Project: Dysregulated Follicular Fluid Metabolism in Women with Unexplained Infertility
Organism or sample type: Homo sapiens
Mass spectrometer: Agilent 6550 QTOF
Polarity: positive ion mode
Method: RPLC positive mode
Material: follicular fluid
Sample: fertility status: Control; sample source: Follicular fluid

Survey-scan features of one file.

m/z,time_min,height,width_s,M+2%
486.263,6.50,1.5e4,26,-
548.360,6.50,1.3e4,13,-
135.080,6.50,1.1e4,36,-
281.137,6.50,9.4e3,32,-
230.246,6.50,9.4e3,32,-
366.262,6.50,5.9e3,41,-
453.165,6.50,5.5e3,32,-
441.205,6.50,5.3e3,29,-
191.141,6.50,4.6e3,125,-
403.173,6.50,4.4e3,52,-
397.198,6.50,4.2e3,29,-
445.209,6.50,3.5e3,29,-
374.242,6.50,2.7e3,23,-
385.162,6.50,2.6e3,51,-
359.258,6.50,2.6e3,16,-
442.206,6.50,2.5e3,23,-
144.100,6.50,1.9e3,26,-
317.210,6.57,1.3e4,23,-
474.282,6.57,1.1e4,26,-
201.053,6.57,7.9e3,32,-
425.153,6.57,7.6e3,72,-
346.292,6.57,6.1e3,23,-
480.401,6.57,5.6e3,26,-
518.349,6.57,5.3e3,13,-
504.276,6.57,5.1e3,19,-
295.116,6.57,4.4e3,32,-
190.125,6.57,3.8e3,13,-
256.262,6.57,3.1e3,30,-
181.157,6.57,2.9e3,80,-
267.192,6.57,2.7e3,25,-
446.214,6.57,2.6e3,20,-
564.240,6.57,2.5e3,29,-
459.222,6.57,2.2e3,16,-
331.128,6.61,1.3e4,29,-
418.225,6.61,7.7e3,51,-
287.199,6.61,6.7e3,48,-
290.267,6.61,6.1e3,35,-
267.121,6.61,5.3e3,52,-
161.095,6.61,3.6e3,74,-
200.199,6.61,3.2e3,19,-
241.201,6.61,2.7e3,23,-
354.261,6.61,2.6e3,36,-
284.125,6.61,2.6e3,32,-
175.015,6.61,2.4e3,26,-
203.105,6.61,2.2e3,29,-
417.332,6.61,1.9e3,13,-
343.291,6.66,8.9e3,25,-
162.127,6.66,7.1e3,20,-
240.231,6.66,5.3e3,32,-
713.416,6.66,4.3e3,21,-
221.152,6.66,4.2e3,68,-
163.147,6.66,3.6e3,155,-
532.362,6.66,3.3e3,12,-
221.117,6.66,3.2e3,50,-
538.332,6.66,2.8e3,16,-
367.260,6.66,2.5e3,25,-
567.358,6.66,2.5e3,16,-
177.067,6.66,2.4e3,58,-
263.198,6.66,2.2e3,23,-
151.075,6.66,2.0e3,32,-
319.223,6.66,1.9e3,35,-
595.345,6.66,1.7e3,12,-
370.199,6.72,1.0e4,29,-
386.288,6.72,9.8e3,67,-
251.069,6.72,6.5e3,29,-
325.142,6.72,6.3e3,29,-
223.074,6.72,5.9e3,31,-
139.121,6.72,5.6e3,16,-
195.080,6.72,5.3e3,25,-
571.318,6.72,5.2e3,26,-
441.785,6.72,5.2e3,18,-
374.285,6.72,2.9e3,36,-
243.209,6.72,2.5e3,25,-
204.122,6.72,1.8e3,22,-
393.083,6.72,1.7e3,15,-
592.385,6.77,7.4e3,13,-
288.251,6.77,6.2e3,35,-
347.123,6.77,5.2e3,28,-
248.163,6.77,3.8e3,13,-
179.083,6.77,3.6e3,43,-
429.188,6.77,3.6e3,75,-
249.112,6.77,2.2e3,39,-
158.112,6.77,2.2e3,47,-
112.999,6.77,2.0e3,48,-
362.301,6.83,1.3e4,97,-
107.085,6.83,1.3e4,57,-
378.306,6.83,9.1e3,27,-
165.069,6.83,6.1e3,106,-
483.349,6.83,5.6e3,18,-
152.062,6.83,5.5e3,125,-
449.146,6.83,4.4e3,43,-
505.330,6.83,3.9e3,22,-
229.156,6.83,3.7e3,92,-
333.202,6.83,3.6e3,47,-
469.180,6.83,3.1e3,45,-
500.374,6.83,2.4e3,16,-
178.077,6.83,2.3e3,31,-
410.167,6.83,2.2e3,37,-
133.100,6.88,1.5e4,109,-
119.049,6.88,9.9e3,93,-
318.297,6.88,9.1e3,29,-
103.054,6.88,7.2e3,80,-
116.060,6.88,6.3e3,74,-
167.083,6.88,6.0e3,45,-
169.102,6.88,5.7e3,47,-
447.343,6.88,5.2e3,35,-
163.111,6.88,4.8e3,145,-
211.147,6.88,4.7e3,115,-
518.309,6.88,4.2e3,40,-
645.446,6.88,3.9e3,42,-
351.212,6.88,3.8e3,41,-
116.106,6.88,3.2e3,104,-
102.046,6.88,2.4e3,74,-
466.315,6.88,2.2e3,20,-
285.183,6.88,1.9e3,18,-
148.120,6.88,1.8e3,20,-
339.226,6.92,1.5e4,38,-
397.232,6.92,1.0e4,31,-
171.116,6.92,8.9e3,54,-
185.131,6.92,8.5e3,45,-
143.084,6.92,6.7e3,112,-
187.147,6.92,6.5e3,107,-
430.325,6.92,5.0e3,25,-
183.115,6.92,4.8e3,109,-
257.224,6.92,4.7e3,45,-
209.129,6.92,4.5e3,48,-
245.189,6.92,4.5e3,61,-
225.162,6.92,4.0e3,54,-
359.275,6.92,4.0e3,22,-
448.305,6.92,3.9e3,25,-
470.296,6.92,3.8e3,26,-
189.126,6.92,3.7e3,100,-
424.269,6.92,3.2e3,27,-
231.172,6.92,3.2e3,103,-
375.261,6.92,3.0e3,38,-
217.157,6.92,2.8e3,109,-
419.313,6.92,2.7e3,35,-
244.262,6.92,1.8e3,22,-
227.142,6.92,1.7e3,25,-
229.194,6.92,1.6e3,25,-
141.069,6.98,1.4e4,112,-
613.338,6.98,1.4e4,16,-
239.178,6.98,1.2e4,48,-
215.178,6.98,9.9e3,57,-
637.381,6.98,8.7e3,21,25
129.068,6.98,8.3e3,109,-
233.188,6.98,8.1e3,47,-
591.354,6.98,7.6e3,13,-
142.076,6.98,6.7e3,112,-
155.084,6.98,6.1e3,104,-
177.126,6.98,6.0e3,112,-
227.178,6.98,5.0e3,84,-
197.131,6.98,4.9e3,53,-
223.145,6.98,4.5e3,63,-
241.157,6.98,4.3e3,53,-
215.141,6.98,3.2e3,126,-
281.186,6.98,3.1e3,15,-
237.160,6.98,3.0e3,48,-
597.387,6.98,2.8e3,15,-
156.091,6.98,2.6e3,51,-
181.099,6.98,2.5e3,58,-
447.197,6.98,2.3e3,34,-
151.147,6.98,1.8e3,48,-
356.276,7.03,1.4e4,74,-
131.084,7.03,1.3e4,112,-
457.223,7.03,1.2e4,41,-
414.236,7.03,1.1e4,37,-
395.253,7.03,1.1e4,38,-
173.131,7.03,1.0e4,106,-
201.162,7.03,8.4e3,57,-
161.131,7.03,7.9e3,112,-
213.162,7.03,7.7e3,74,-
199.147,7.03,7.6e3,48,-
369.180,7.03,7.5e3,38,-
153.067,7.03,6.6e3,31,-
107.049,7.03,4.9e3,266,-
237.111,7.03,3.1e3,60,-
379.149,7.03,2.9e3,54,-
651.433,7.03,2.7e3,27,-
254.244,7.03,2.1e3,42,-
535.287,7.03,2.0e3,18,-
214.251,7.03,1.8e3,27,-
313.119,7.03,1.8e3,22,-
187.110,7.03,1.7e3,44,-
585.266,7.09,8.2e3,34,-
359.253,7.09,2.7e3,18,-
130.074,7.09,2.4e3,41,-
652.407,7.13,1.4e4,9,-
667.234,7.13,8.9e3,36,40
493.369,7.13,2.8e3,31,-
680.437,7.13,2.5e3,12,-
363.109,7.13,2.3e3,25,-
440.276,7.13,2.2e3,16,-
442.257,7.13,1.9e3,42,-
403.303,7.13,1.8e3,16,-
475.283,7.13,1.7e3,13,-
207.062,7.13,1.4e3,18,-
317.113,7.18,5.4e3,36,-
177.110,7.18,3.7e3,28,-
428.310,7.18,2.9e3,16,-
